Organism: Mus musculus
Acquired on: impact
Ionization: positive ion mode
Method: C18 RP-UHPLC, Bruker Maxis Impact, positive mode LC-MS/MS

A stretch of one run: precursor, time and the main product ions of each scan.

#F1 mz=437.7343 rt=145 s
Mz 104.055; rel 0.20 | Mz 147.115; rel 0.26 | Mz 153.068; rel 0.36 | Mz 157.136; rel 0.25 | Mz 159.061; rel 0.30 | Mz 170.095; rel 0.60 | Mz 218.100; rel 0.31 | Mz 234.149; rel 0.58 | Mz 283.080; rel 0.28 | Mz 331.204; rel 1.00

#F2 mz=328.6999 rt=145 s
Mz 70.067; rel 0.16 | Mz 86.098; rel 0.18 | Mz 104.055; rel 0.19 | Mz 129.104; rel 0.15 | Mz 130.071; rel 0.17 | Mz 130.087; rel 0.16 | Mz 147.115; rel 0.32 | Mz 175.093; rel 0.21 | Mz 244.170; rel 1.00 | Mz 245.172; rel 0.14

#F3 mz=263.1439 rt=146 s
Mz 84.083; rel 0.17 | Mz 91.056; rel 0.11 | Mz 103.056; rel 0.20 | Mz 116.073; rel 0.17 | Mz 120.083; rel 1.00 | Mz 130.069; rel 0.09 | Mz 130.088; rel 0.19 | Mz 147.114; rel 0.12 | Mz 182.063; rel 0.09 | Mz 200.074; rel 0.10

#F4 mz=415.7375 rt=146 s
Mz 70.068; rel 0.22 | Mz 136.078; rel 0.34 | Mz 143.120; rel 0.49 | Mz 175.122; rel 0.45 | Mz 226.123; rel 0.27 | Mz 233.133; rel 0.54 | Mz 286.156; rel 0.24 | Mz 383.211; rel 0.41 | Mz 400.238; rel 1.00 | Mz 401.241; rel 0.22

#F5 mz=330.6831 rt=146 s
Mz 70.067; rel 0.36 | Mz 86.099; rel 0.22 | Mz 104.055; rel 0.21 | Mz 116.073; rel 0.18 | Mz 129.105; rel 0.20 | Mz 136.078; rel 0.35 | Mz 147.115; rel 0.38 | Mz 175.093; rel 0.21 | Mz 175.121; rel 0.38 | Mz 244.170; rel 1.00

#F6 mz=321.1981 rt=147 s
Mz 70.068; rel 0.10 | Mz 84.083; rel 0.33 | Mz 110.074; rel 1.00 | Mz 120.083; rel 0.13 | Mz 166.064; rel 0.23 | Mz 178.137; rel 0.13 | Mz 223.158; rel 0.08 | Mz 234.129; rel 0.12 | Mz 251.154; rel 0.12 | Mz 263.143; rel 0.17

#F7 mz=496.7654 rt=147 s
Mz 170.084; rel 0.20 | Mz 175.122; rel 0.26 | Mz 188.095; rel 0.65 | Mz 198.117; rel 0.32 | Mz 221.132; rel 0.42 | Mz 233.133; rel 0.33 | Mz 251.144; rel 0.26 | Mz 269.154; rel 1.00 | Mz 383.211; rel 0.52 | Mz 400.238; rel 0.52

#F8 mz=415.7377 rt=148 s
Mz 70.068; rel 0.30 | Mz 136.078; rel 0.44 | Mz 143.120; rel 0.57 | Mz 175.122; rel 0.53 | Mz 226.123; rel 0.32 | Mz 233.133; rel 0.58 | Mz 286.156; rel 0.29 | Mz 383.211; rel 0.46 | Mz 400.238; rel 1.00 | Mz 401.241; rel 0.22

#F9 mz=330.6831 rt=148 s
Mz 70.067; rel 0.37 | Mz 86.099; rel 0.18 | Mz 104.055; rel 0.24 | Mz 116.073; rel 0.21 | Mz 129.104; rel 0.19 | Mz 136.078; rel 0.40 | Mz 147.115; rel 0.44 | Mz 175.094; rel 0.20 | Mz 175.121; rel 0.23 | Mz 244.170; rel 1.00

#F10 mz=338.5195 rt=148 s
Mz 70.067; rel 0.17 | Mz 84.083; rel 0.14 | Mz 110.073; rel 1.00 | Mz 120.083; rel 0.15 | Mz 129.104; rel 0.24 | Mz 130.088; rel 0.20 | Mz 147.115; rel 0.25 | Mz 217.138; rel 0.12 | Mz 244.170; rel 0.43 | Mz 266.166; rel 0.11

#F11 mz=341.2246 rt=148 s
Mz 70.067; rel 0.18 | Mz 84.083; rel 0.16 | Mz 110.074; rel 1.00 | Mz 111.076; rel 0.11 | Mz 120.083; rel 0.15 | Mz 129.104; rel 0.23 | Mz 130.089; rel 0.18 | Mz 147.116; rel 0.22 | Mz 226.130; rel 0.09 | Mz 244.170; rel 0.28

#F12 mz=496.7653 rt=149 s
Mz 175.122; rel 0.30 | Mz 188.095; rel 0.75 | Mz 198.117; rel 0.36 | Mz 221.132; rel 0.73 | Mz 226.122; rel 0.26 | Mz 233.133; rel 0.35 | Mz 251.144; rel 0.33 | Mz 269.154; rel 1.00 | Mz 383.211; rel 0.56 | Mz 400.238; rel 0.62

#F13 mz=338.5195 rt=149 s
Mz 70.068; rel 0.16 | Mz 84.083; rel 0.17 | Mz 110.073; rel 1.00 | Mz 120.083; rel 0.16 | Mz 129.104; rel 0.22 | Mz 130.088; rel 0.18 | Mz 147.115; rel 0.25 | Mz 217.137; rel 0.10 | Mz 244.170; rel 0.35 | Mz 266.166; rel 0.12

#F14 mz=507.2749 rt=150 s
Mz 110.073; rel 0.96 | Mz 129.105; rel 0.42 | Mz 147.115; rel 0.38 | Mz 217.136; rel 0.14 | Mz 226.160; rel 0.17 | Mz 244.170; rel 1.00 | Mz 266.166; rel 0.25 | Mz 377.201; rel 0.23 | Mz 395.211; rel 0.27 | Mz 507.276; rel 0.34

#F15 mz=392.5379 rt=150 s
Mz 70.067; rel 0.34 | Mz 84.083; rel 0.22 | Mz 110.073; rel 1.00 | Mz 120.083; rel 0.69 | Mz 129.105; rel 0.37 | Mz 130.088; rel 0.19 | Mz 147.115; rel 0.19 | Mz 244.169; rel 0.36 | Mz 245.118; rel 0.88 | Mz 352.192; rel 0.20

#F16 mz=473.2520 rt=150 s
Mz 70.067; rel 0.24 | Mz 133.063; rel 0.30 | Mz 136.078; rel 0.47 | Mz 143.120; rel 0.71 | Mz 147.114; rel 0.18 | Mz 226.123; rel 0.41 | Mz 233.132; rel 1.00 | Mz 260.201; rel 0.17 | Mz 261.127; rel 0.23 | Mz 400.239; rel 0.33

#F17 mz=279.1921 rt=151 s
Mz 70.067; rel 0.11 | Mz 84.082; rel 0.28 | Mz 86.098; rel 0.08 | Mz 116.073; rel 0.27 | Mz 129.104; rel 1.00 | Mz 130.107; rel 0.08 | Mz 210.164; rel 0.08 | Mz 212.143; rel 0.06 | Mz 230.154; rel 0.06 | Mz 256.170; rel 0.08

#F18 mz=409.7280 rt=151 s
Mz 164.110; rel 0.32 | Mz 212.078; rel 0.22 | Mz 212.133; rel 0.39 | Mz 230.143; rel 1.00 | Mz 244.170; rel 0.67 | Mz 248.100; rel 0.34 | Mz 301.127; rel 0.35 | Mz 323.202; rel 0.54 | Mz 329.123; rel 0.51 | Mz 341.225; rel 0.60

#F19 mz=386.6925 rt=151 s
Mz 70.068; rel 0.12 | Mz 136.078; rel 0.81 | Mz 157.103; rel 0.09 | Mz 165.057; rel 0.12 | Mz 185.097; rel 0.12 | Mz 209.105; rel 0.14 | Mz 227.118; rel 1.00 | Mz 228.122; rel 0.09 | Mz 244.145; rel 0.52 | Mz 379.215; rel 0.24

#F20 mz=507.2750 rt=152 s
Mz 110.074; rel 1.00 | Mz 129.105; rel 0.37 | Mz 147.115; rel 0.33 | Mz 226.159; rel 0.15 | Mz 244.171; rel 0.87 | Mz 266.167; rel 0.21 | Mz 274.157; rel 0.17 | Mz 377.199; rel 0.19 | Mz 395.210; rel 0.25 | Mz 507.275; rel 0.29

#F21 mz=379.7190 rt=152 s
Mz 86.099; rel 0.32 | Mz 102.057; rel 0.18 | Mz 116.073; rel 0.16 | Mz 157.064; rel 0.23 | Mz 158.095; rel 0.23 | Mz 175.122; rel 1.00 | Mz 200.143; rel 0.28 | Mz 216.102; rel 0.16 | Mz 271.181; rel 0.22 | Mz 288.209; rel 0.63

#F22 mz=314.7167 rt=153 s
Mz 84.046; rel 0.30 | Mz 84.083; rel 0.26 | Mz 86.099; rel 0.63 | Mz 129.105; rel 0.43 | Mz 175.122; rel 1.00 | Mz 185.167; rel 0.35 | Mz 196.149; rel 0.43 | Mz 197.132; rel 0.34 | Mz 271.181; rel 0.28 | Mz 288.207; rel 0.35

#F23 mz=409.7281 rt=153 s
Mz 164.110; rel 0.47 | Mz 212.078; rel 0.35 | Mz 212.133; rel 0.35 | Mz 230.143; rel 1.00 | Mz 244.169; rel 0.78 | Mz 248.100; rel 0.49 | Mz 301.127; rel 0.53 | Mz 323.202; rel 0.69 | Mz 329.123; rel 0.64 | Mz 341.225; rel 0.77

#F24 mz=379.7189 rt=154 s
Mz 86.099; rel 0.32 | Mz 102.057; rel 0.18 | Mz 157.063; rel 0.22 | Mz 158.095; rel 0.20 | Mz 175.122; rel 1.00 | Mz 181.064; rel 0.16 | Mz 199.075; rel 0.16 | Mz 200.143; rel 0.28 | Mz 271.181; rel 0.21 | Mz 288.208; rel 0.64

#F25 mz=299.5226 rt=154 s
Mz 70.067; rel 0.31 | Mz 84.083; rel 0.59 | Mz 129.104; rel 0.32 | Mz 130.068; rel 0.75 | Mz 132.083; rel 0.30 | Mz 147.116; rel 0.28 | Mz 159.095; rel 1.00 | Mz 170.063; rel 0.35 | Mz 181.101; rel 0.30 | Mz 209.133; rel 0.35

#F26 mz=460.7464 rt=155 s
Mz 86.098; rel 0.20 | Mz 144.068; rel 0.17 | Mz 158.096; rel 0.22 | Mz 165.069; rel 0.21 | Mz 175.122; rel 1.00 | Mz 200.143; rel 0.22 | Mz 271.181; rel 0.25 | Mz 288.208; rel 0.66 | Mz 401.295; rel 0.39 | Mz 418.724; rel 0.18

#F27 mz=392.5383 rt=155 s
Mz 70.068; rel 0.22 | Mz 110.073; rel 0.35 | Mz 120.083; rel 0.26 | Mz 129.105; rel 0.37 | Mz 130.089; rel 0.20 | Mz 147.116; rel 0.43 | Mz 217.138; rel 0.25 | Mz 218.097; rel 0.23 | Mz 226.159; rel 0.21 | Mz 244.170; rel 1.00

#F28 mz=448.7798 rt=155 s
Mz 70.067; rel 0.44 | Mz 84.083; rel 0.45 | Mz 120.083; rel 0.85 | Mz 129.104; rel 0.52 | Mz 147.115; rel 0.45 | Mz 179.037; rel 0.45 | Mz 198.091; rel 0.41 | Mz 201.127; rel 0.47 | Mz 244.169; rel 1.00 | Mz 279.139; rel 0.85

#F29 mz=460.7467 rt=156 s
Mz 86.099; rel 0.20 | Mz 96.046; rel 0.16 | Mz 158.096; rel 0.17 | Mz 165.069; rel 0.20 | Mz 175.122; rel 1.00 | Mz 193.065; rel 0.16 | Mz 200.143; rel 0.23 | Mz 271.181; rel 0.26 | Mz 288.208; rel 0.60 | Mz 401.294; rel 0.33

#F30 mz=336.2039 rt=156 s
Mz 110.073; rel 0.34 | Mz 129.104; rel 0.17 | Mz 130.067; rel 0.24 | Mz 130.088; rel 0.18 | Mz 132.083; rel 0.77 | Mz 142.067; rel 0.21 | Mz 147.115; rel 0.26 | Mz 159.095; rel 0.93 | Mz 170.063; rel 1.00 | Mz 244.170; rel 0.42
